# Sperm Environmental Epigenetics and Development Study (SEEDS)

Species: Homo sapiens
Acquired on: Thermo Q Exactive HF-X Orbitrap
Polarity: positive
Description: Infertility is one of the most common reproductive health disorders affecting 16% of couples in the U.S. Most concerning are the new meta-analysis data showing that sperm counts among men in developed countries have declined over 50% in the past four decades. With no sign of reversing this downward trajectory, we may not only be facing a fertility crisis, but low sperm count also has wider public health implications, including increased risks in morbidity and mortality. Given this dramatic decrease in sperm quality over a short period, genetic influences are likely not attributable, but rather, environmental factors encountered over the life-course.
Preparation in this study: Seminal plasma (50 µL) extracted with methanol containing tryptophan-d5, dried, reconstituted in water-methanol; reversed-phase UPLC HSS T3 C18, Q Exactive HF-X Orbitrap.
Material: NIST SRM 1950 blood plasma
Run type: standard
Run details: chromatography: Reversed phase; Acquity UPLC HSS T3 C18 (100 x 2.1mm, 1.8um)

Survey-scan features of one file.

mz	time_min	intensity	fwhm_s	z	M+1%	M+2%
105.9349	1.51	9.9e5	93	-	-	-
143.0701	1.51	2.6e5	46	-	-	-
168.0632	1.51	2.5e5	9	-	-	-
204.9643	1.51	2.2e5	95	-	-	-
223.0701	1.51	1.6e5	30	-	-	-
185.0129	1.51	1.5e5	33	-	-	-
130.9820	1.54	1.3e6	22	-	-	-
245.9489	1.54	4.4e5	107	-	-	-
189.0007	1.54	3.4e5	134	-	-	-
155.0452	1.54	1.7e5	15	-	-	-
162.9529	1.54	1.4e5	20	-	-	-
105.0700	1.54	1.1e5	20	-	-	-
115.0503	1.56	1.0e6	7	-	-	-
156.1011	1.56	1.4e5	30	-	-	-
101.0234	1.59	4.1e6	6	-	-	-
115.0391	1.59	2.3e6	7	-	-	-
140.9492	1.59	4.8e5	82	-	-	-
133.9617	1.59	2.9e5	40	-	-	-
173.9925	1.59	2.5e5	86	-	-	-
150.9648	1.59	2.3e5	67	-	-	-
108.0444	1.59	2.2e5	22	-	-	-
127.1119	1.59	2.1e5	75	-	-	-
241.9175	1.59	2.0e5	32	-	-	-
178.9751	1.59	1.8e5	36	-	-	-
155.0816	1.59	1.6e5	13	-	-	-
107.9719	1.59	1.6e5	29	-	-	-
140.0339	1.59	1.6e5	19	-	-	-
141.0026	1.59	1.6e5	16	-	-	-
181.0021	1.59	1.4e5	24	-	-	-
124.0476	1.61	4.6e6	6	-	-	-
121.0649	1.61	4.3e6	6	-	-	-
137.0598	1.61	2.6e6	6	-	-	-
107.0492	1.61	2.1e6	6	-	-	-
226.0451	1.61	1.2e6	4	-	-	-
109.0649	1.61	1.0e6	6	-	-	-
127.1231	1.61	5.2e5	522	-	-	-
131.9505	1.61	5.1e5	216	-	-	-
134.9870	1.61	3.5e5	85	-	-	-
137.0725	1.61	3.4e5	7	-	-	-
108.0809	1.61	3.4e5	18	-	-	-
120.0558	1.61	2.4e5	33	-	-	-
141.0547	1.61	2.0e5	19	-	-	-
188.0080	1.61	1.9e5	24	-	-	-
124.9533	1.61	1.9e5	33	-	-	-
117.9894	1.61	1.7e5	9	-	-	-
175.0258	1.61	1.7e5	19	-	-	-
211.1442	1.61	1.6e5	33	-	-	-
129.1024	1.61	1.5e5	13	-	-	-
161.0014	1.61	1.5e5	35	-	-	-
248.9005	1.61	1.5e5	16	-	-	-
95.0604	1.61	1.4e5	18	-	-	-
138.9915	1.64	7.1e5	27	-	-	-
89.9626	1.64	3.2e5	126	-	-	-
89.9400	1.64	3.2e5	223	-	-	-
129.9858	1.64	1.8e5	30	-	-	-
131.0704	1.64	1.7e5	25	-	-	-
149.0599	1.64	1.6e5	27	-	-	-
156.1020	1.64	1.4e5	16	-	-	-
122.9386	1.64	1.4e5	28	-	-	-
126.9870	1.64	1.2e5	15	-	-	-
101.0085	1.64	1.1e5	15	-	-	-
118.9427	1.66	9.0e6	9	-	-	-
161.9729	1.66	1.1e6	134	-	-	-
153.9560	1.66	1.0e6	78	-	-	-
213.9227	1.66	9.4e5	39	-	-	-
126.0550	1.66	8.6e5	6	-	-	-
125.0027	1.66	4.6e5	75	-	-	-
160.9645	1.66	3.3e5	210	-	-	-
195.9666	1.66	3.2e5	85	-	-	-
170.9971	1.66	3.2e5	79	-	-	-
72.9372	1.66	3.0e5	204	-	-	-
206.0483	1.66	2.7e5	6	-	-	-
196.9200	1.66	2.1e5	36	-	-	-
174.9851	1.66	1.9e5	66	-	-	-
179.9919	1.66	1.6e5	33	-	-	-
232.9592	1.66	1.5e5	89	-	-	-
179.0002	1.66	1.3e5	21	-	-	-
203.0163	1.66	1.3e5	24	-	-	-
168.0654	1.71	1.7e5	16	-	-	-
267.0587	1.73	6.9e6	6	-	-	-
100.0758	1.73	1.3e6	9	-	-	-
200.1282	1.73	8.7e5	9	-	-	-
143.0684	1.73	3.9e5	5	-	-	-
160.0970	1.73	3.7e5	5	-	-	-
171.0265	1.73	2.8e5	6	-	-	-
122.0599	1.73	2.6e5	69	-	-	-
106.9921	1.73	2.2e5	77	-	-	-
128.9867	1.73	1.9e5	67	-	-	-
119.0217	1.73	1.8e5	34	-	-	-
149.9612	1.76	9.7e6	13	-	-	-
116.9860	1.76	5.7e6	62	-	-	-
133.1050	1.76	3.7e6	7	-	-	-
113.0576	1.76	1.5e6	5	-	-	-
175.0279	1.76	9.9e5	7	-	-	-
107.9505	1.76	9.6e5	113	-	-	-
138.9915	1.76	7.1e5	22	-	-	-
191.0002	1.76	7.1e5	12	-	-	-
106.9632	1.76	6.1e5	89	-	-	-
202.1187	1.76	4.3e5	9	-	-	-
231.9333	1.76	3.5e5	73	-	-	-
291.9510	1.76	1.6e5	9	-	-	-
160.0165	1.76	1.4e5	12	-	-	-
147.9658	1.79	6.4e5	90	-	-	-
158.9769	1.79	5.1e5	77	-	-	-
115.1119	1.79	4.3e5	163	-	-	-
284.0198	1.79	4.0e5	6	-	-	-
145.9975	1.79	2.9e5	91	-	-	-
119.9432	1.79	2.3e5	77	-	-	-
155.1067	1.79	1.8e5	37	-	-	-
213.9591	1.79	1.8e5	22	-	-	-
73.0469	1.79	1.6e5	27	-	-	-
138.9575	1.79	1.4e5	8	-	-	-
107.0009	1.79	1.2e5	10	-	-	-
132.1048	1.81	4.2e6	6	-	-	-
176.0659	1.81	2.7e6	6	-	-	-
132.1112	1.81	2.6e6	6	-	-	-
149.0234	1.81	1.4e6	507	-	-	-
132.1301	1.81	1.2e6	4	-	-	-
262.0378	1.81	1.1e6	6	-	-	-
115.0754	1.81	8.6e5	7	-	-	-
132.0923	1.81	8.0e5	13	-	-	-
132.0894	1.81	5.6e5	4	-	-	-
101.0347	1.81	2.0e5	90	-	-	-
143.1068	1.81	1.5e5	12	-	-	-
226.0638	1.81	1.4e5	26	-	-	-
87.0439	1.83	2.8e6	6	-	-	-
129.0547	1.83	4.1e5	32	-	-	-
165.9765	1.83	2.2e5	83	-	-	-
227.0397	1.83	2.0e5	135	-	-	-
78.9971	1.83	1.6e5	75	-	-	-
155.0703	1.83	1.2e5	15	-	-	-
245.0631	1.86	1.8e6	6	-	-	-
159.0289	1.86	1.5e6	6	-	-	-
344.1338	1.86	2.1e5	9	-	-	-
143.0704	1.86	1.4e5	13	-	-	-
283.0479	1.86	1.3e5	15	-	-	-
154.0476	1.88	7.0e6	6	-	-	-
105.0547	1.88	5.9e6	6	-	-	-
207.0176	1.88	4.2e6	6	-	-	-
132.0658	1.88	2.7e6	6	-	-	-
203.9716	1.88	2.6e6	6	-	-	-
221.9822	1.88	2.5e6	6	-	-	-
101.0598	1.88	1.5e6	7	-	-	-
213.0237	1.88	1.3e6	6	-	-	-
143.0019	1.88	8.9e5	7	-	-	-
199.0081	1.88	7.7e5	6	-	-	-
193.9873	1.88	6.8e5	7	-	-	-
175.9767	1.88	6.4e5	9	-	-	-
193.0288	1.88	5.5e5	9	-	-	-
313.1434	1.88	1.3e5	10	-	-	-
207.0322	1.93	4.2e5	163	-	-	-
75.0805	1.93	3.1e5	262	-	-	-
150.0268	1.93	1.6e5	11	-	-	-
176.0659	1.95	4.7e6	6	-	-	-
232.0267	1.95	1.1e6	4	-	-	-
154.9819	1.95	6.0e5	90	-	-	-
283.0303	1.95	4.1e5	57	-	-	-
73.0284	1.95	4.0e5	6	-	-	-
139.0391	1.95	3.6e5	98	-	-	-
186.0120	1.95	2.3e5	148	-	-	-
124.9534	1.95	2.0e5	27	-	-	-
104.0343	1.95	1.7e5	75	-	-	-
162.9528	1.95	1.6e5	27	-	-	-
82.0733	1.95	1.3e5	38	-	-	-
93.9560	1.95	1.3e5	35	-	-	-
309.0266	1.98	1.3e6	6	-	-	-
85.0648	1.98	6.8e5	130	-	-	-
83.0856	1.98	2.3e5	132	-	-	-
122.0602	1.98	2.1e5	69	-	-	-
137.9566	1.98	2.1e5	67	-	-	-
72.0445	1.98	1.6e5	82	-	-	-
117.1024	1.98	1.5e5	85	-	-	-
139.0754	1.98	1.5e5	14	-	-	-
148.0394	1.98	1.5e5	35	-	-	-
105.0700	1.98	1.3e5	65	-	-	-
103.0754	2.00	6.2e5	152	-	-	-
298.0859	2.00	4.7e5	143	-	-	-
171.0629	2.00	3.6e5	8	-	-	-
144.0014	2.00	3.5e5	109	-	-	-
88.0839	2.00	2.8e5	126	-	-	-
99.0033	2.00	2.4e5	75	-	-	-
211.1442	2.00	1.3e5	19	-	-	-
149.9611	2.03	9.3e6	15	-	-	-
152.9976	2.03	3.2e5	85	-	-	-
117.9458	2.03	2.0e5	104	-	-	-
106.0042	2.03	1.4e5	23	-	-	-
127.0367	2.05	7.4e6	6	-	-	-
134.1176	2.05	6.3e6	6	-	-	-
204.9795	2.05	4.2e6	6	-	-	-
189.0071	2.05	3.8e6	6	-	-	-
105.0548	2.05	1.3e6	6	-	-	-
207.0177	2.05	1.2e6	6	-	-	-
179.0228	2.05	7.4e5	287	-	-	-
134.9579	2.05	7.1e5	77	-	-	-
179.1180	2.05	2.8e5	8	-	-	-
146.9945	2.05	2.4e5	113	-	-	-
167.9717	2.08	3.6e6	97	-	-	-
130.9654	2.08	2.0e6	167	-	-	-
135.9455	2.08	1.7e6	75	-	-	-
97.0077	2.08	1.0e6	78	-	-	-
108.0421	2.08	8.6e5	6	-	-	-
147.9572	2.08	5.1e5	76	-	-	-
135.9565	2.08	3.4e5	62	-	-	-
193.0020	2.08	3.1e5	22	-	-	-
171.9963	2.08	2.9e5	86	-	-	-
241.9176	2.08	1.7e5	26	-	-	-
92.0424	2.08	1.5e5	36	-	-	-
183.9123	2.08	1.4e5	49	-	-	-
162.9689	2.08	1.4e5	29	-	-	-
179.0002	2.08	1.3e5	12	-	-	-
129.0911	2.08	1.2e5	6	-	-	-
156.9643	2.08	1.1e5	11	-	-	-
118.9427	2.10	9.5e6	17	-	-	-
148.9759	2.10	3.4e6	122	-	-	-
177.9562	2.10	2.6e6	88	-	-	-
164.9482	2.10	2.4e6	83	-	-	-
227.9384	2.10	1.6e6	73	-	-	-
86.0601	2.10	1.3e6	11	-	-	-
125.9612	2.10	1.3e6	108	-	-	-
130.9820	2.10	1.3e6	21	-	-	-
105.0034	2.10	1.1e6	90	-	-	-
146.9377	2.10	1.0e6	87	-	-	-
166.9866	2.10	4.2e5	80	-	-	-
190.9963	2.10	3.0e5	107	-	-	-
184.9694	2.10	2.8e5	77	-	-	-
91.0574	2.10	2.7e5	59	-	-	-
199.9435	2.10	2.3e5	87	-	-	-
208.9592	2.10	2.0e5	69	-	-	-
140.9526	2.10	1.2e5	9	-	-	-
300.0657	2.10	1.2e5	9	-	-	-
90.9478	2.13	5.3e6	25	-	-	-
108.9584	2.13	2.1e6	87	-	-	-
138.9915	2.13	7.8e5	17	-	-	-
124.9739	2.13	4.6e5	58	-	-	-
167.0315	2.13	3.2e5	14	-	-	-
196.9201	2.13	2.0e5	64	-	-	-
159.1130	2.13	1.3e5	21	-	-	-
155.0701	2.13	1.1e5	12	-	-	-
228.9382	2.13	1.1e5	8	-	-	-
177.1024	2.15	8.0e6	8	1	11	-
116.9860	2.15	5.5e6	11	-	-	-
199.0843	2.15	1.7e6	6	-	-	-
163.9404	2.15	5.7e5	70	-	-	-
88.9525	2.15	4.6e5	128	-	-	-
162.1126	2.15	1.6e5	32	-	-	-
209.9279	2.15	1.5e5	37	-	-	-
73.0469	2.15	1.4e5	27	-	-	-
152.9473	2.15	1.3e5	14	-	-	-
369.3516	2.15	1.3e5	41	-	-	-
107.0009	2.15	1.2e5	17	-	-	-
231.9698	2.15	1.1e5	14	-	-	-
113.0576	2.18	1.1e6	6	-	-	-
191.0002	2.18	4.9e5	8	-	-	-
181.9509	2.18	2.6e5	67	-	-	-
203.9384	2.18	2.1e5	78	-	-	-
188.9883	2.18	2.0e5	54	-	-	-
123.0140	2.18	1.7e5	44	-	-	-
112.0870	2.18	1.4e5	20	-	-	-
129.9858	2.18	1.3e5	8	-	-	-
120.9432	2.20	3.4e5	42	-	-	-
143.0817	2.20	1.8e5	85	-	-	-
159.0653	2.20	1.7e5	18	-	-	-
178.9567	2.20	1.6e5	26	-	-	-
104.9746	2.20	1.4e5	47	-	-	-
122.9386	2.20	1.4e5	8	-	-	-
129.1024	2.20	1.1e5	17	-	-	-
129.0660	2.23	3.3e6	6	-	-	-
81.0700	2.25	1.8e6	262	-	-	-
241.1547	2.25	4.5e5	42	-	-	-
204.9794	2.28	9.3e6	6	-	-	-
127.0367	2.28	7.1e6	6	-	-	-
149.0187	2.28	4.9e6	6	-	-	-
207.0177	2.28	4.8e6	6	-	-	-
221.9822	2.28	1.3e6	6	-	-	-
235.9978	2.28	9.5e5	6	-	-	-
158.9741	2.28	7.0e5	8	-	-	-
221.0333	2.28	6.4e5	6	-	-	-
189.9924	2.28	5.7e5	8	-	-	-
175.9768	2.28	5.4e5	8	-	-	-
203.9717	2.28	4.8e5	5	-	-	-
107.0524	2.28	4.1e5	9	-	-	-
193.0289	2.28	2.8e5	6	-	-	-
271.9645	2.28	1.3e5	8	-	-	-
167.0687	2.28	1.3e5	15	-	-	-
223.0696	2.31	1.7e5	15	-	-	-
149.9612	2.33	8.7e6	6	-	-	-
134.1176	2.33	8.5e6	15	-	-	-
118.9427	2.33	7.6e6	6	-	-	-
126.0551	2.33	8.0e5	6	-	-	-
300.0786	2.33	1.2e5	18	-	-	-
113.0190	2.36	7.9e5	135	-	-	-
141.0140	2.36	7.3e5	167	-	-	-
185.0922	2.36	3.0e5	6	-	-	-
96.0445	2.38	4.1e5	297	-	-	-
131.9819	2.38	1.5e5	11	-	-	-
136.9533	2.41	9.6e6	9	-	-	-
132.1021	2.41	8.3e6	11	-	-	-
156.0423	2.41	6.6e5	40	-	-	-
217.9540	2.41	3.0e5	122	-	-	-
112.0394	2.41	2.9e5	20	-	-	-
178.9751	2.41	2.1e5	84	-	-	-
143.0704	2.41	1.6e5	49	-	-	-
134.9966	2.43	8.2e6	32	-	-	-
118.0864	2.43	5.6e6	26	-	-	-
111.0234	2.43	1.9e6	170	-	-	-
139.0183	2.43	9.5e5	176	-	-	-
126.0551	2.43	9.5e5	18	-	-	-
193.0022	2.43	3.1e5	97	-	-	-
223.0700	2.43	1.5e5	9	-	-	-
108.0444	2.43	1.4e5	29	-	-	-
162.0156	2.43	1.3e5	17	-	-	-
122.9767	2.43	1.2e5	12	-	-	-
129.1388	2.43	1.2e5	38	-	-	-
163.0392	2.43	9.9e4	6	-	-	-
124.0735	2.46	1.2e5	14	-	-	-
154.0477	2.48	3.4e6	6	-	-	-
164.9846	2.51	9.8e6	15	-	-	-
159.0133	2.51	5.5e6	87	-	-	-
150.9725	2.51	1.2e5	23	-	-	-
178.9639	2.54	1.8e6	194	-	-	-
148.9738	2.54	1.1e6	150	-	-	-
160.0758	2.54	7.6e5	6	-	-	-
231.0840	2.54	5.3e5	6	-	-	-
167.0132	2.54	4.6e5	230	-	-	-
157.0837	2.54	3.2e5	6	-	-	-
145.9667	2.54	2.3e5	137	-	-	-
226.9515	2.54	2.1e5	127	-	-	-
121.9885	2.54	1.4e5	12	-	-	-
140.0338	2.54	1.3e5	12	-	-	-
140.1047	2.54	1.2e5	12	-	-	-
283.0477	2.54	1.1e5	12	-	-	-
168.0632	2.56	2.3e6	6	-	-	-
121.0077	2.56	8.7e5	271	-	-	-
167.0316	2.56	5.5e5	6	-	-	-
153.0659	2.59	4.7e6	6	-	-	-
176.9846	2.59	2.1e6	546	-	-	-
154.0500	2.59	1.4e6	5	-	-	-
163.0027	2.59	2.6e5	237	-	-	-
189.0062	2.59	1.6e5	18	-	-	-
173.0786	2.61	4.0e6	8	-	-	-
294.1546	2.61	1.6e6	14	1	14	-
276.1441	2.61	1.2e6	11	-	-	-
209.9822	2.61	2.1e5	112	-	-	-
108.0435	2.61	1.9e5	47	-	-	-
121.0165	2.61	1.5e5	43	-	-	-
182.9901	2.61	1.4e5	15	-	-	-
147.1129	2.61	1.4e5	14	-	-	-
163.9803	2.61	1.3e5	32	-	-	-
137.0597	2.64	2.4e5	9	-	-	-
155.1068	2.64	1.4e5	69	-	-	-
242.9292	2.64	1.3e5	30	-	-	-
201.0734	2.66	1.7e6	4	-	-	-
145.0320	2.69	1.9e6	5	-	-	-
154.0693	2.69	1.3e6	4	1	12	-
139.0482	2.69	2.2e5	166	-	-	-
85.0478	2.69	1.1e5	15	-	-	-
162.0584	2.71	9.7e6	8	-	-	-
118.0864	2.71	5.6e6	21	-	-	-
154.9649	2.71	6.6e5	149	-	-	-
153.0071	2.71	5.5e5	26	-	-	-
164.0542	2.71	4.3e5	6	-	-	-
137.9611	2.74	5.2e5	175	-	-	-
160.0970	2.74	4.7e5	6	-	-	-
152.9731	2.74	1.8e5	79	-	-	-
139.0754	2.74	1.5e5	24	-	-	-
134.9626	2.74	1.1e5	15	-	-	-
161.0122	2.76	2.8e6	53	-	-	-
112.0394	2.76	2.8e5	45	-	-	-
163.9727	2.76	1.9e5	114	-	-	-
144.0374	2.76	1.1e5	9	-	-	-
104.9635	2.79	5.9e6	178	-	-	-
122.9740	2.79	2.4e6	139	-	-	-
152.9694	2.79	1.8e6	221	-	-	-
194.1177	2.79	5.6e5	52	-	-	-
160.1334	2.79	2.3e5	100	-	-	-
481.8905	2.79	1.8e5	56	-	-	-
301.1410	2.79	1.4e5	66	-	-	-
182.9903	2.79	1.2e5	14	-	-	-
155.0817	2.81	8.9e5	8	-	-	-
153.9924	2.81	8.1e5	131	-	-	-
181.0494	2.81	2.2e5	23	-	-	-
144.0014	2.81	2.0e5	53	-	-	-
117.9349	2.81	1.9e5	197	-	-	-
111.0806	2.81	1.6e5	68	-	-	-
104.9483	2.81	1.6e5	58	-	-	-
160.9602	2.81	1.3e5	40	-	-	-
162.1126	2.81	1.3e5	26	-	-	-
95.0605	2.81	1.3e5	23	-	-	-
204.0082	2.81	1.1e5	15	-	-	-
157.0474	2.84	2.4e5	12	-	-	-
107.9717	2.86	2.8e5	497	-	-	-
121.0722	2.86	1.4e5	26	-	-	-
139.0367	2.89	6.5e6	6	-	-	-
99.0441	2.89	3.9e6	6	-	-	-
102.1279	2.89	1.6e6	30	-	-	-
155.0316	2.89	1.3e6	6	-	-	-
126.0551	2.89	8.5e5	9	-	-	-
153.0547	2.89	2.4e5	121	-	-	-
189.0067	2.89	2.3e5	23	-	-	-
131.0705	2.89	2.2e5	49	-	-	-
